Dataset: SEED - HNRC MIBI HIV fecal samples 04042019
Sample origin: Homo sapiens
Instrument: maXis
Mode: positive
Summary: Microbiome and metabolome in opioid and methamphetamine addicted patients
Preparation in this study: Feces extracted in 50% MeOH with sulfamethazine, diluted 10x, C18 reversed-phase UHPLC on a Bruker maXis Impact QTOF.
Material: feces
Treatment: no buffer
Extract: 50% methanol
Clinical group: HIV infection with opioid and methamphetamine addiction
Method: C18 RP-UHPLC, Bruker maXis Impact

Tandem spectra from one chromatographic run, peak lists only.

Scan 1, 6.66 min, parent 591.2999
466.218:7 304.161:4 303.158:21 302.147:20 301.144:100 299.127:4 180.094:31

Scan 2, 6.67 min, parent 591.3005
466.218:8 303.158:19 302.148:23 301.145:100 181.098:5 180.094:37

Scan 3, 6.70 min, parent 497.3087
497.309:100 495.328:7 494.322:6 494.285:5 268.138:9 198.065:5 197.067:14 171.088:25 141.051:10 140.047:37

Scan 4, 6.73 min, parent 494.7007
268.138:12 250.150:9 197.067:33 172.091:5 171.088:46 141.050:12 140.046:100 98.002:8

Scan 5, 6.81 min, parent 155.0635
124.047:17 111.039:18 110.031:13 109.098:14 109.025:15 95.080:100 95.044:73 82.036:14 81.029:35

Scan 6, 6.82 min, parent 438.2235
268.139:21 250.150:10 198.070:7 197.067:58 171.088:36 142.042:5 141.050:10 140.047:100

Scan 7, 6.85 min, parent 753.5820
360.286:27 359.283:100 342.277:4 341.272:18 323.262:12 263.192:8 249.177:9 245.217:5 223.161:5 209.146:7 195.130:11 177.157:6 163.141:11 149.126:12 135.111:9

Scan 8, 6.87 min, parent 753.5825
360.288:33 359.281:100 342.279:7 341.272:16 324.265:5 323.264:17 263.192:10 249.177:9 245.215:5 235.158:5 231.200:5 223.161:5 209.146:7 205.153:5 203.169:5 195.131:12 191.171:7 189.156:5 181.115:7 177.156:9 177.104:5 163.141:10 155.063:15 151.141:4 149.125:11 135.111:10 133.081:6 124.076:4

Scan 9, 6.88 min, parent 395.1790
205.102:7 173.076:18 156.068:7 155.064:100 141.048:10 127.070:11 125.055:21 123.037:5 99.038:24 95.044:28

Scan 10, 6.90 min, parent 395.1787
173.074:19 156.068:8 155.064:100 141.048:10 127.069:19 125.053:13 99.039:32 97.024:5 95.044:27 71.046:6

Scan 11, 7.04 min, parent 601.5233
284.257:19 283.253:85 266.246:20 265.243:100 248.237:16 247.233:68 213.177:9 209.182:10 199.162:10 195.167:11 191.172:12 185.146:10 181.151:14 177.157:16 171.131:9 167.136:17 163.142:17 157.116:9 153.121:20 149.126:21 143.100:9 139.106:18 135.111:19 125.090:12 121.096:11 111.075:7 109.096:8 97.096:10

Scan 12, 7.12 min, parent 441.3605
245.180:6 229.186:19 227.171:9 215.170:7 203.171:12 201.157:10 189.157:11 187.029:15 177.155:7 165.084:100 163.139:7 159.112:11 155.065:18 153.119:7 149.127:14 147.110:16 145.096:7 143.080:6 141.050:6 137.125:7 135.111:17 133.095:12 121.095:16 119.076:9 109.095:8 107.082:9 99.039:8 95.082:18

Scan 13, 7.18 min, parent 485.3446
485.346:100 483.364:4 483.285:4 321.264:17 321.230:5

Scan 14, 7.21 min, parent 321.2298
321.230:100 169.046:3 165.084:18

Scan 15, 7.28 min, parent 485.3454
485.347:100 483.375:5 482.350:4 441.366:7 423.350:6 322.268:3 321.272:4 245.183:3 229.188:3 221.181:3 215.172:5 203.174:6 201.156:5 189.160:4 187.030:3 177.152:4 175.141:4 175.100:3 165.122:3 164.150:4 163.141:4 161.128:3 153.120:3 149.126:5 139.108:3 135.111:5 105.065:3 95.078:3

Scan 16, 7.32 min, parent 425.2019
425.201:100 369.143:3 367.188:3 366.185:12 365.182:43 327.132:3 310.128:2 309.121:7 282.131:5 281.127:17 207.055:4 165.086:2 147.110:3 95.080:2

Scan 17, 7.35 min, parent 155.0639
124.045:57 111.040:61 109.023:53 97.060:24 95.081:100 95.044:83 81.028:53

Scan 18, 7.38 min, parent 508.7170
268.139:18 250.151:11 198.070:6 197.067:36 172.089:6 171.088:49 141.050:5 140.047:100 98.001:9

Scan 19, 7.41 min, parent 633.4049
633.403:100 575.387:5 347.169:3 232.124:5 188.096:4 177.103:7 155.064:8 144.073:4 133.080:8 89.055:8 73.024:4

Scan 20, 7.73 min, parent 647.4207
647.418:100 221.128:5 203.111:5 190.117:6 188.095:5 177.104:5 175.129:7 157.117:5 133.080:14 124.076:7 89.055:13 80.051:10

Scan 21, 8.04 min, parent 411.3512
229.186:5 203.172:6 191.179:4 189.155:5 187.142:5 175.144:7 173.128:5 161.125:9 155.121:27 154.117:100 149.127:7 147.112:7 145.094:4 135.111:5 133.096:4 121.098:12 109.097:6 107.081:4 95.082:7

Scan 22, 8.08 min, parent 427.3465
427.345:8 345.199:5 231.126:5 219.130:7 205.115:15 203.099:8 191.100:12 178.081:5 177.122:5 177.085:12 173.092:5 166.089:18 165.085:100 163.105:10 149.092:14 137.089:4 97.097:6

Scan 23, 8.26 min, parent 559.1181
559.117:100 357.062:4 356.063:2 355.059:3 301.050:2 268.987:1 266.997:2 225.054:2 224.051:2 223.056:2

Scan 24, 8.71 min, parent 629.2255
344.100:5 343.094:38 333.109:4 332.098:17 331.095:100

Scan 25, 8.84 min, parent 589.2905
302.150:21 301.147:100 299.131:17

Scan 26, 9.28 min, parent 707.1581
707.157:100 705.439:1 704.452:1 431.081:1 428.314:1 427.306:1 401.292:2 371.099:1 361.016:1 358.063:1 357.060:3 356.066:1 355.058:1 343.007:1 301.049:1 300.055:1 286.002:1 285.006:1 282.043:1 281.046:2 266.993:1 225.052:1 224.055:1 223.056:2 210.105:1 184.884:1 164.917:1 131.067:1

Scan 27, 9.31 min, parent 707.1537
707.156:100 427.306:3 401.289:4 359.017:2 356.062:3 355.062:6 242.839:2 184.886:3 164.918:5

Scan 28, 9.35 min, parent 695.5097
695.512:100 693.442:9 692.765:8 692.434:22 679.658:5 666.093:5 284.808:8 184.880:7 175.128:6 133.081:5 117.087:10

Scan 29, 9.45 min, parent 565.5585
565.556:7 328.332:6 327.329:22 312.308:4 311.307:22 310.304:100 309.320:18 300.307:4 299.299:25 283.276:19 282.273:98 281.288:22 184.884:5 142.933:5

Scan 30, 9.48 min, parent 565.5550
565.557:10 328.337:6 327.330:30 311.307:20 310.305:100 309.319:20 300.304:6 299.300:26 283.276:20 282.273:96 281.289:18

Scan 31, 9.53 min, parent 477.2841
461.248:6 416.309:4 366.161:16 365.161:45 363.159:5 310.104:15 309.097:56 254.035:16 253.035:100 184.882:11 147.114:17 80.942:5

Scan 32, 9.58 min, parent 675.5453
674.015:4 539.508:6 538.513:23 358.277:29 357.271:100 339.261:12 321.246:7 284.809:4 283.254:9 275.200:6 265.246:13 261.177:9 247.240:7 247.163:11 243.200:5 221.149:8 215.178:4 199.162:4 195.125:4 184.882:6 177.160:5 175.143:6 163.142:7 147.117:4 135.111:5 121.098:7 109.098:5

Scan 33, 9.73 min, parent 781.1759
781.177:100 777.520:1 432.079:1 429.328:1 429.076:1 373.090:1 372.099:1 361.016:1 359.022:2 357.063:2 356.065:4 355.063:3 343.009:1 342.012:1 341.011:1 301.053:1 300.056:1 299.065:1 287.004:1 285.004:2 282.047:1 281.050:1 266.997:1 226.950:1 223.058:1 216.915:1 149.041:1 147.062:1

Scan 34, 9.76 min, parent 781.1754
781.175:100 779.499:3 778.048:4 777.518:4 430.323:4 429.324:11 427.302:3 361.027:3 357.063:6 356.063:4 299.055:5 226.034:4 184.884:3

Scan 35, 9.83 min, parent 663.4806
663.480:100 646.477:2 645.476:6 601.479:1 577.450:7 576.450:15 558.442:2 435.268:1 429.319:2 422.261:1 421.260:11 334.230:6 284.804:2 216.090:1 211.026:1 184.880:1 128.025:2

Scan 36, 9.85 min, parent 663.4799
663.482:100 645.474:6 577.458:5 576.448:12 559.452:2 551.314:2 430.321:2 429.325:3 422.259:2 421.261:21 403.248:3 284.810:3 158.958:2 128.028:5

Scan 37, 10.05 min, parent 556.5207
556.514:6 540.512:5 539.517:45 538.510:100 521.503:18 520.502:30 429.318:5 312.282:8 288.281:7 285.292:8 284.810:11 284.287:27 282.274:7 271.278:14 270.273:55 268.258:7 266.276:15 254.245:8 253.263:9 252.265:32 252.235:10 242.840:5 237.216:7 233.221:5 184.881:6 95.081:6 80.945:6 71.082:5

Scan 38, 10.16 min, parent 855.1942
855.194:100 431.082:3 430.083:3 373.093:2 372.096:3 371.089:4 361.027:2 360.023:3 359.021:2 358.063:3 357.063:7 356.062:8 355.060:7 352.898:2 342.014:4 341.008:4 301.054:2 297.070:2 284.997:2 281.045:5 218.910:2 216.921:2 167.049:2

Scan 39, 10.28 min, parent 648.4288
648.431:100 645.505:4 592.515:9 457.352:14 216.916:3 129.151:4

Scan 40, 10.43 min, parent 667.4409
667.442:100 409.253:3 380.237:4 226.944:8 200.948:3 184.881:4 158.959:4 90.973:7

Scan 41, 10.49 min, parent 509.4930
310.303:15 299.299:13 283.274:20 282.272:90 281.290:9 271.265:19 256.256:4 255.243:23 254.241:100 253.256:11 226.213:7 208.884:4 184.881:5 90.974:5 80.945:8

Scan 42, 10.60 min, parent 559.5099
559.507:100 226.944:4 218.916:4 216.917:11 184.883:5 161.015:4 158.958:12 82.943:5

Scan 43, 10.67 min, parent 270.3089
270.309:100 254.242:6 230.139:4 186.215:29 184.201:5

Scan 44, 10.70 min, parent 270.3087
270.310:100 187.217:8 186.216:22 102.122:6

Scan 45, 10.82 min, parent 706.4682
706.470:100 703.507:5 675.486:4 625.339:2 467.294:2 351.232:2 264.922:3 226.945:12 225.050:3 218.911:4 216.917:8 200.949:4 80.946:3

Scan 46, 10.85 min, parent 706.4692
706.470:100 641.343:3 607.387:2 541.411:4 287.188:4 264.844:2 226.946:5 216.920:2 200.946:3

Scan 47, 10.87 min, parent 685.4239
685.423:100 226.945:1 216.917:1

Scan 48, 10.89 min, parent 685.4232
685.423:100

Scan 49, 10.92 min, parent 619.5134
619.516:100 617.565:4 616.574:3 558.004:15 540.991:3 539.994:30 477.980:14 475.985:8 457.963:3 455.977:11 415.962:4 413.968:5 393.963:9 352.932:2 329.949:2 324.249:7 323.247:28 319.250:2 289.937:2 242.838:2 226.942:4 216.917:7

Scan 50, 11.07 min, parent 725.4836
725.482:100 687.436:7 686.429:17 685.420:39 409.260:2 226.946:14 218.915:5 216.917:12 158.957:5

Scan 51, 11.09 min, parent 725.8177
725.818:100 722.209:3 707.442:2 687.430:3 686.421:10 685.422:32 300.964:2 264.845:2 226.946:16 218.914:4 216.915:14 200.950:3 158.960:4
